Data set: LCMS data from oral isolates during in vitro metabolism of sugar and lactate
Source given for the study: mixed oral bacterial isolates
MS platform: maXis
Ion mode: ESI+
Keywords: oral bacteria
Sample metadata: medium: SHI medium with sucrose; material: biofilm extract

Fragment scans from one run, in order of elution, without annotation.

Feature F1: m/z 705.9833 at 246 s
       m/z intensidad
  264.9931        100
  275.0851        117
  321.9932        165
  354.9170        120
  357.9540        127
  360.8505         98
  374.7967         86
  382.3824        110
  392.8517        103
  422.9480        117
  437.3903        131
  439.8744         79
  440.7180         98
  494.4015        129
  498.8810        136
  499.9884         88
  508.9820        179
  511.5040        100
  511.9227        141
  512.3460        139
  513.1301         88
  523.6014        189
  531.9086         91
  532.4366        143
  539.9990        103
  550.9498        120
  602.0151        143
  609.5959        139
  612.9467        108
  622.0611        129
  623.9438        105
  631.1678         86
  644.0090        999
  645.0057        359
  646.0289        120
  702.9907        115

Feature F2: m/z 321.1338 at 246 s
       m/z intensidad
   98.9728        599
  130.0675        520
  138.9621        306
  143.0670        733
  149.0168        679
  160.9366        813
  170.0572        879
  176.0979        439
  184.0641        999
  188.9180        679
  195.0255        746
  198.0891        466
  201.8602        346
  207.0621        613
  208.1001        786
  210.0656        533
  227.1705        693
  230.9536        693
  245.0259        506
  263.1530        560
  270.1229        573
  271.1057        693
  281.0820        386
  297.1199        613
  299.0785        533
  309.9027        839
  319.1782        639

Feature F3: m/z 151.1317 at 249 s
       m/z intensidad
  106.0075         49
  110.9718         35
  114.9994         67
  118.0651         58
  120.0813         86
  122.0204         58
  122.0578         49
  122.0952         96
  131.9971         89
  133.0877         50
  134.0954        391
  135.0024         43
  135.1035        999
  136.1065        128
  138.0907         65
  148.1106         61
  151.1305         94

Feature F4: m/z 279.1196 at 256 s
       m/z intensidad
  104.0556        106
  112.0246         95
  119.0381        126
  120.0826        104
  128.9939         87
  130.0623        204
  131.0704         98
  132.0771        108
  135.0024         89
  144.0447        115
  158.0557         91
  167.9184        104
  168.9179        108
  173.1080         97
  175.0856        177
  176.9944         86
  195.9187        111
  197.1267        122
  203.1164        100
  211.1573         87
  213.0529         98
  213.9194        133
  231.1120        999
  232.1121        151
  233.1253        109
  245.2316         87
  247.9975        106
  256.9654        117
  259.0560        113
  260.9494        108
  261.1423         87
  262.1725         93
  263.0884        100
  276.8950        113
  277.0924         89
  279.1161        261

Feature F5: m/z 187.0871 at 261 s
       m/z intensidad
  101.0027         95
  101.9509         93
  114.9610         66
  115.0549         69
  116.0519        104
  117.9570         58
  118.0435         78
  121.9655         78
  125.0931         57
  126.9653         61
  128.0508         58
  128.9867         95
  129.0142        107
  130.0652         60
  133.9500         89
  143.0242         64
  143.9945         89
  145.9306         90
  146.0619        106
  148.0588         86
  148.9343         75
  152.0691         95
  157.0770         80
  159.0913         66
  160.0706         95
  160.1020         78
  163.9398         77
  163.9656         70
  164.0570         84
  165.1396         69
  170.0475         73
  170.1462         69
  172.0569         90
  173.0818         77
  185.1322         66
  187.0856        999

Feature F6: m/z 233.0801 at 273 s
       m/z intensidad
  101.9529        145
  117.0573        128
  118.0586        135
  130.9997         77
  133.9684        113
  137.0030        118
  138.9362        124
  143.9682         81
  150.1266        116
  154.0313        137
  156.0435        133
  157.0819         96
  158.9287        145
  161.9404        133
  167.0040        130
  174.9825        107
  180.1163         86
  181.0979        145
  182.9156         90
  190.0163        101
  194.0012        128
  194.9365        105
  207.0907         68
  212.1474        133
  215.1290        103
  224.8785         81
  233.0797        999

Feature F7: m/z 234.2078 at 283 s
       m/z intensidad
  118.0871         61
  123.0801         77
  144.0471         78
  149.0144         98
  160.0265         75
  161.0755         97
  166.9733         57
  170.9649         74
  183.9102         60
  186.0431         75
  186.1846        678
  187.1863         92
  192.9438         74
  193.9993         95
  201.0016         80
  201.0446         83
  203.1270        129
  205.0766         95
  206.0382         89
  207.0507         85
  210.9479         80
  211.1168         78
  234.2057        999

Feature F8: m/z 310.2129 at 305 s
       m/z intensidad
  131.0013         67
  135.9035         42
  141.0957         58
  177.9701         51
  181.1567         47
  183.9885         48
  195.0923         32
  203.8700         57
  219.9489         24
  225.0220         47
  237.0331         44
  241.0639         41
  245.9636         73
  246.9362         41
  250.1771        999
  251.1808        213
  251.2834         64
  251.9843         23
  252.7905         55
  260.9269         41
  264.0513         57
  270.9779         60
  281.1889         49
  285.7256         58
  289.1774         44
  290.1767         42
  290.9705         35
  292.1803         38
  292.8883         33
  308.1692         87

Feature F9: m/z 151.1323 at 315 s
       m/z intensidad
   91.0520         47
   93.0665         45
  104.0556         28
  105.0527         41
  106.0621         41
  108.0810         40
  110.0104         47
  110.9718         47
  112.9576         35
  113.9625         34
  115.0592         45
  117.0617         34
  117.0768         18
  118.0608         40
  119.0652         61
  120.0782        164
  122.0182         44
  122.0644         64
  122.0996         44
  128.0508         61
  132.0072         41
  134.0967        345
  134.9839         41
  135.1040        999
  136.1062        232
  148.1110         31
  149.1187         42
  151.1309        418

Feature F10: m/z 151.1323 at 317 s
       m/z intensidad
   75.0762         59
   91.0501         55
   94.0753         34
  103.0551         43
  105.0609         43
  107.0684         47
  109.0493         49
  109.0909         34
  110.0158         66
  110.0617         39
  117.0703         54
  118.9274         48
  119.0772         42
  120.0807         91
  120.1284         21
  122.0930         51
  128.0170         66
  132.0036         83
  134.0973        260
  135.1037        999
  136.1053        134
  143.9731         39
  149.1189         51
  151.1316        382

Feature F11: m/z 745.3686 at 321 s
       m/z intensidad
  197.0094         91
  202.9873         98
  205.0966        141
  206.9935        113
  223.0322        101
  239.9621        164
  242.8130        115
  313.9696        136
  322.9869        148
  324.9786        120
  344.9032        127
  365.1772        166
  452.0117         87
  485.8323         91
  496.9716         91
  502.4704        185
  540.0594         98
  558.8965        103
  561.3646        103
  572.0908         96
  603.5869        162
  606.0341        138
  617.6269        164
  622.0239        106
  623.0248         94
  645.0078         91
  646.0191        129
  648.3328        150
  654.1328         91
  664.0549        129
  664.9578        115
  683.7538         94
  700.4131        113
  717.3604        166
  718.3661         89
  745.3604        999

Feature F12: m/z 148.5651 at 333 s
       m/z intensidad
  106.0014         39
  106.0679         34
  110.9781         19
  118.0024         26
  120.0808        131
  121.0835         37
  122.0930         22
  124.0159         32
  128.9894         27
  132.0062         54
  132.0794         49
  133.0891         61
  134.0965        278
  135.1039        999
  135.1320         42
  136.0636         25
  136.1082         57
  137.0357         34

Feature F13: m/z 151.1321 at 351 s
       m/z intensidad
   91.9353         24
   98.9728         32
  105.0384         26
  107.0715         38
  118.0651         31
  120.0795         60
  121.0850         64
  128.0283         12
  132.0034         32
  132.0794         32
  134.0960        348
  134.9400         24
  135.1045        999
  135.8965         17
  135.9730         15
  136.1082         79
  136.8913         12
  136.9961         16
  148.1140         35
  151.1311        185

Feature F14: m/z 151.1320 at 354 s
       m/z intensidad
   49.9345         40
   67.0320         37
   94.0637         51
  104.0576         32
  105.0548         56
  105.9522         48
  106.0792         29
  107.0716         19
  110.0074         44
  120.0796        163
  121.0835         40
  122.0915         57
  122.1194         28
  128.9871         47
  131.9990         25
  133.0005         38
  133.0854         41
  134.0963        359
  134.9472         71
  135.1042        999
  136.0497         29
  136.0659         28
  136.1079        232
  137.1172         42
  143.0742         20
  149.1238         35
  151.1291        380

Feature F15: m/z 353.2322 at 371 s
       m/z intensidad
   93.0167        130
   94.0734        130
   95.0488        128
  101.9450        101
  120.9763        108
  123.0560        137
  144.9850         92
  174.9880        103
  185.0403        140
  185.0971        122
  189.0193        162
  191.0000        151
  194.9479        158
  209.9418        194
  244.9296        119
  267.9236        135
  294.9048         88
  296.1673        106
  299.1924        106
  303.9201        117
  306.0646        130
  306.1064        142
  308.0594        110
  318.8372        122
  319.9861        130
  320.8268        103
  321.1442        162
  323.1373        128
  327.8661        101
  331.6608        130
  335.3388        110
  335.9477        122
  338.3888         97
  341.2320        115
  351.2302        173
  353.2283        999

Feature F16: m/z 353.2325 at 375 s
       m/z intensidad
  138.1259         63
  144.0018         59
  155.0136         40
  162.9425         78
  163.0136         87
  187.1212        136
  188.1228         77
  188.9427         56
  202.8597         38
  205.0853         50
  212.9107         34
  218.9466        103
  241.0733         63
  243.9338         63
  247.9631         59
  249.0894         60
  260.9206         38
  262.1081         44
  265.2039        107
  277.2317         97
  283.1044         51
  285.9310         59
  287.0763         63
  288.0449         66
  306.9076         63
  309.9484         58
  312.0858         68
  317.2010         39
  331.0556         66
  337.1926         68
  340.8018         44
  348.1080         68
  349.6802         46
  351.1890         77
  353.2317        999

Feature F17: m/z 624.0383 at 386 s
       m/z intensidad
  245.9357         14
  269.9382         15
  289.9441         12
  291.9371         11
  309.9586         14
  311.9472         15
  331.9508         13
  333.9498         18
  336.9480         12
  349.9653         19
  351.9626         19
  352.9438         11
  353.9564         11
  371.9715         12
  393.9697         47
  395.9717         22
  411.9799         12
  413.9777         33
  415.9724         23
  455.9866         39
  456.9874         12
  457.9812         14
  475.9923         52
  477.9885         44
  540.0043        115
  541.0027         17
  558.0170         39
  559.0132         15
  622.0298        999
  624.0304         26

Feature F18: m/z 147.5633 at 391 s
       m/z intensidad
   94.0676        110
  106.0006        115
  107.0778        105
  113.9604         85
  119.9562         61
  120.0828         94
  122.0271         69
  123.9672         81
  124.0154         85
  124.0465         91
  128.1455         75
  128.9473         73
  128.9985         81
  131.0591         91
  132.0028         73
  133.0694         70
  134.0957        236
  135.0788        103
  135.1040        999
  136.1124         85
  137.1010         45
  139.9126         46
  145.0330         88

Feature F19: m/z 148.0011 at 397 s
       m/z intensidad
   93.0589         79
  104.0069         38
  105.0691         64
  105.9542         53
  106.0052         61
  106.0620         69
  116.9304         54
  119.0780         69
  120.0801        146
  122.0161         64
  124.0172         84
  132.0053         79
  132.0726         74
  134.0957        691
  135.1040        999
  135.9615         29

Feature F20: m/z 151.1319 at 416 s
       m/z intensidad
   93.0627         34
   93.9479         16
   94.0714         18
   95.0740         25
  103.0542         28
  106.0624         86
  107.0695         29
  108.0768         48
  114.9888         31
  117.0897         15
  120.0795        229
  121.0861         21
  122.0512         29
  122.0930         18
  123.1022         32
  128.0193         22
  132.0024         88
  134.0963        350
  135.1044        999
  135.1341         43
  136.0822         19
  136.1080        200
  137.1079         36
  138.9949         33
  146.0268         24
  148.1096         34
  151.1297        261

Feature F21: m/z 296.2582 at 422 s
       m/z intensidad
  111.0809        115
  121.1077        119
  145.1001         99
  148.0250         62
  158.9483         85
  175.9159         64
  181.0178         89
  181.1303        139
  187.0109        141
  191.1816        103
  193.9987        109
  201.9396         79
  210.1869         95
  214.9162         87
  225.0579         56
  235.0000         62
  236.0384        133
  237.0516         77
  239.0721         87
  239.2290         97
  242.9340         72
  244.9949        133
  247.9977         93
  254.9120        131
  257.1060        119
  257.2464         58
  265.2396         50
  269.1890         95
  277.2086         81
  277.2318        107
  278.1703         95
  278.9077         81
  282.0674        101
  283.0543         62
  288.1395         93
  296.2547        999

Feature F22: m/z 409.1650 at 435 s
       m/z intensidad
  143.0719         64
  175.9212         57
  182.1360         61
  184.0696         66
  194.0014         69
  198.9529         50
  201.9339         53
  224.1393         44
  247.1177         51
  253.0787         47
  266.9342         66
  269.1106         49
  271.9782         49
  273.8752         79
  289.0997         83
  297.0824         74
  298.0643         51
  307.2599         86
  327.2141         49
  334.9561         51
  337.0355         70
  337.2182         63
  339.1689         60
  350.2722         73
  353.2022         66
  356.9786         57
  359.2270         76
  361.0587         83
  362.9103         53
  370.9550         69
  371.1917         54
  376.4285         57
  378.0287         60
  386.9417         57
  389.2078         80
  409.1613        999

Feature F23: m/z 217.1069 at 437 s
       m/z intensidad
  101.9510         83
  110.0221        112
  119.0881         97
  143.0719        129
  159.9686        106
  161.0049         87
  161.9963         80
  177.0051         90
  180.1112         94
  190.0989        101
  205.0340        105
  217.1035        999

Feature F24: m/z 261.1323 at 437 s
       m/z intensidad
  116.9477        122
  125.1332        131
  128.9284        142
  135.9267        103
  139.9704        142
  140.9115        138
  149.0121        133
  161.0948        154
  175.9819        145
  182.9965        108
  186.9619        122
  191.0192        108
  201.0412        122
  201.0977         85
  201.1654        115
  203.1291        108
  204.0918        113
  206.9105         64
  211.9883        163
  216.9311        124
  220.9329         90
  222.9253        154
  228.1015        101
  228.9680        179
  232.0045        126
  244.9170         73
  259.1703        156
  261.1301        999

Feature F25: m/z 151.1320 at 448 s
       m/z intensidad
   67.8918         12
   93.0761         13
   94.0780         16
  104.0495         16
  105.0670         18
  106.0650         16
  107.0768         20
  110.9760         13
  111.0096         14
  116.0519         16
  118.0760         13
  120.0796         95
  121.0901         11
  122.0978         14
  132.0016         12
  132.0840         17
  134.0970        327
  135.1044        999
  136.1072         73
  136.8703         13
  148.1097         12
  151.1308        143

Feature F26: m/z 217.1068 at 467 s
       m/z intensidad
   95.0876        105
  113.9646         91
  129.9949         60
  133.9248         53
  135.9267         57
  148.0032         71
  155.9815        107
  160.9089         65
  174.9932         73
  178.9166        107
  180.9749        133
  182.0930         82
  182.9561        107
  188.9181         87
  193.0020         67
  196.9173         79
  206.1040         82
  215.2606         71
  217.1040        999

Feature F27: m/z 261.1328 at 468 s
       m/z intensidad
  129.9518        101
  133.0901        107
  141.0178         68
  146.0100         87
  146.9953         91
  148.1121         80
  155.0805        110
  168.0784         71
  178.9592         69
  184.9400         68
  188.1447        103
  189.0521        117
  189.0740         48
  208.9595         69
  215.0475         80
  219.1101         76
  220.0729         92
  220.0942         92
  221.1489        110
  226.9487        121
  237.0546         94
  241.0146        103
  241.1382         80
  261.1308        999

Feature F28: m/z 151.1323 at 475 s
       m/z intensidad
   91.0521         23
  103.0544         24
  105.0099         24
  105.0548         29
  108.9850         18
  117.0726         12
  119.0729         20
  120.0806        107
  121.0288         20
  121.0859         22
  121.9655         13
  132.0040         55
  132.8835         23
  134.0971        236
  135.1041        999
  135.9151         11
  135.9430         14
  136.0288         15
  136.1073        161
  136.8238         12
  137.1033         20
  137.1779         18
  139.1053         18
  148.1097         19
  149.0558         18
  149.0996         16
  149.1214         20
  151.1311        214

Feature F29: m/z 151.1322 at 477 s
       m/z intensidad
   90.9040         17
   91.0539         28
   92.0556         16
   93.0704         11
  103.0552         22
  104.0475         13
  105.0589         11
  106.0681         50
  107.0723         28
  108.0803         28
  111.0180         13
  112.0078         13
  119.0700         10
  120.0805        102
  121.0862         14
  122.0989         14
  123.0714         11
  126.9721         14
  130.0403         13
  132.0017         14
  132.0772         14
  134.0968        310
  134.9470         11
  135.1039        999
  136.1078        109
  137.1243         11
  138.1142         16
  151.1303        219

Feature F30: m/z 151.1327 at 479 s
       m/z intensidad
   91.0536         53
   93.0646         13
  103.0531         17
  104.0475         21
  105.0670         11
  106.0628         15
  107.0720         27
  108.0830         21
  116.0498         19
  117.0682         13
  118.0652         20
  120.0817        115
  121.0135         18
  121.0835         38
  122.0933         19
  130.9656         31
  132.0840         17
  134.0054         13
  134.0962        329
  135.1044        999
  135.8548         10
  136.0427         20
  136.1061        135
  143.9588         11
  151.1304        311

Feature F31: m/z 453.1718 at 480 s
       m/z intensidad
  178.1108         63
  186.9726         68
  189.0137         86
  191.0329         71
  204.9598         82
  212.9687         89
  213.9049         65
  244.1015         79
  253.2083         80
  278.2166         57
  291.8605        101
  300.8847         94
  323.2193         61
  324.2291         57
  326.8936         67
  334.1369         37
  349.9703        100
  361.9250         58
  382.9821         70
  389.0034         73
  390.0089         76
  406.8955         49
  409.0501         71
  413.1741         67
  413.8944         40
  430.0708         73
  431.4752        104
  432.3065         46
  437.1489         45
  441.9891         40
  450.9037         46
  453.1654        999

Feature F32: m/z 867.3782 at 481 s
       m/z intensidad
  224.9384         13
  228.9106         14
  356.0615         10
  362.9101         14
  399.8846         18
  437.1905         27
  438.3523         12
  448.4517         10
  452.7862         11
  453.1664        999
  454.1675        326
  455.0631         11
  455.1670        148
  455.4675         17
  456.1765         25
  456.9416         13
  459.1735         12
  499.3612         10
  522.1953         18
  550.9078         18
  566.8284         20
  572.9858         14
  589.8869         14
  605.5538         14
  669.3938         11
  695.1873         10
  745.8326         16
  760.0747         10
  774.3629         12
  782.1133         10
  791.3798         13
  827.3416         11
  845.7958         14
  864.4827         19
  865.0446         11
  867.3699         13

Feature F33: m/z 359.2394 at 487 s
       m/z intensidad
  131.0842        110
  181.1544        101
  181.9965        123
  211.1112        123
  214.9659         68
  215.0622         92
  218.9702         81
  219.9992        114
  220.2177        119
  222.0170         94
  226.0712        143
  229.9176         66
  231.9288        140
  248.9576        140
  250.9809        119
  257.1092         88
  258.2849        134
  265.8202         99
  266.9245        156
  276.9337        151
  278.9409        160
  281.0756        112
  281.1924        110
  283.1247         79
  291.9696         97
  292.9089        123
  302.9772        108
  310.9760        105
  314.2025        103
  322.2007         83
  330.0716        114
  341.2283        114
  357.0991         77
  357.1555        123
  357.2047         79
  359.2377        999

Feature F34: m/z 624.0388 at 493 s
       m/z intensidad
  125.9923         14
  225.9244         12
  227.9258         15
  247.9298         13
  274.9343         12
  288.9326         12
  289.9424         13
  290.9185         14
  292.9241         13
  309.9469         13
  311.9447         27
  331.9502         22
  349.9648         16
  351.9615         23
  353.9532         13
  373.9657         16
  393.9677         39
  395.9670         30
  411.9688         14
  413.9763         41
  415.9711         43
  416.9591         11
  455.9872         43
  456.9949         12
  457.9741         27
  475.9940         36
  477.9927         41
  479.0034         16
  494.0126         17
  538.0054         11
  540.0052        164
  541.0029         24
  558.0185         70
  559.0175         32
  622.0289        999
  624.0342         30

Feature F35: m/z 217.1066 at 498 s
       m/z intensidad
   86.9722        125
  131.0021         90
  133.0326        107
  136.0729         79
  146.9977        120
  159.1164        112
  171.0378         64
  174.9853         92
  176.9997         88
  178.9964        109
  186.1111         82
  196.0859         56
  214.2515         82
  215.1613         75
  217.1047        999

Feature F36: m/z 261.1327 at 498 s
       m/z intensidad
  120.0826         94
  155.9591         65
  158.9257         76
  174.0047         73
  177.1533         65
  186.9863        104
  196.9787         62
  204.1429         68
  215.0562         81
  222.1785         92
  238.8720         61
  238.9674         52
  243.8903         64
  244.1669         42
  259.1649         68
  259.2800         72
  261.1298        999

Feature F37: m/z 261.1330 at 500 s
       m/z intensidad
  131.0066        111
  132.0909         91
  156.9798        126
  175.0011        153
  191.1622         83
  201.0468        103
  203.1347        140
  205.0795         87
  209.9618         91
  219.0437        109
  219.1144         78
  222.1830         97
  229.0372         60
  234.1099         76
  236.9472         47
  238.0300        107
  239.9097         68
  240.8051         54
  243.0952        107
  245.1194        122
  252.9393         66
  259.1458        107
  259.2035         97
  259.2804         58
  259.3028         58
  261.1294        999

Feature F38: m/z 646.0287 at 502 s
       m/z intensidad
  149.0607         74
  153.0500         88
  238.9705         72
  308.0662         75
  309.9837        105
  327.9993         88
  329.2213        101
  330.2125         90
  333.2282         75
  335.2293         91
  337.1013        319
  338.1040         77
  340.4125         83
  340.9047         83
  341.2134         68
  343.1794         91
  358.2808         90
  372.2353         69
  404.0704         69
  420.9288         66
  427.0798         79
  428.9079         75
  430.9340         82
  455.1016         96
  492.9867         65
  527.2147         74
  555.8237         85
  558.3085         66
  568.0376         74
  585.2368         98
  589.5005         72
  609.3113         85
  620.7518         79
  620.9600         83
  622.0253         69
  644.0082        999

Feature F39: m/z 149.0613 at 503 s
       m/z intensidad
   93.0685         22
   94.0676         24
  105.0341        139
  106.0034         31
  106.0390         15
  106.0641         24
  107.0716         10
  108.0830         27
  110.9802         19
  115.0507         19
  117.0574         20
  119.0721         32
  120.0796        129
  121.0879         18
  122.0642         17
  122.0952         37
  124.0137         15
  132.0015         21
  133.0900         25
  134.0961        325
  134.8753         11
  135.1045        999
  135.1516         14
  135.9499         11
  136.1075         86
  138.0884         15
  139.0630         12
  146.0822         20
  149.0596        288

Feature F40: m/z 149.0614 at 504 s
       m/z intensidad
   79.9484         20
   96.0409         18
  104.0029         18
  104.0475         14
  105.0334         56
  106.0670         15
  107.0757         15
  108.0872         13
  117.0596         17
  117.0747         19
  118.0698         13
  119.0794         17
  120.0805        136
  122.0930         48
  123.1001         15
  124.0181         17
  131.0636         18
  132.0772         12
  132.0932         13
  133.0900         17
  134.0968        334
  135.1046        999
  136.1073         93
  137.1616         11
  138.0861         14
  139.0930         17
  146.0942         16
  149.0591        124
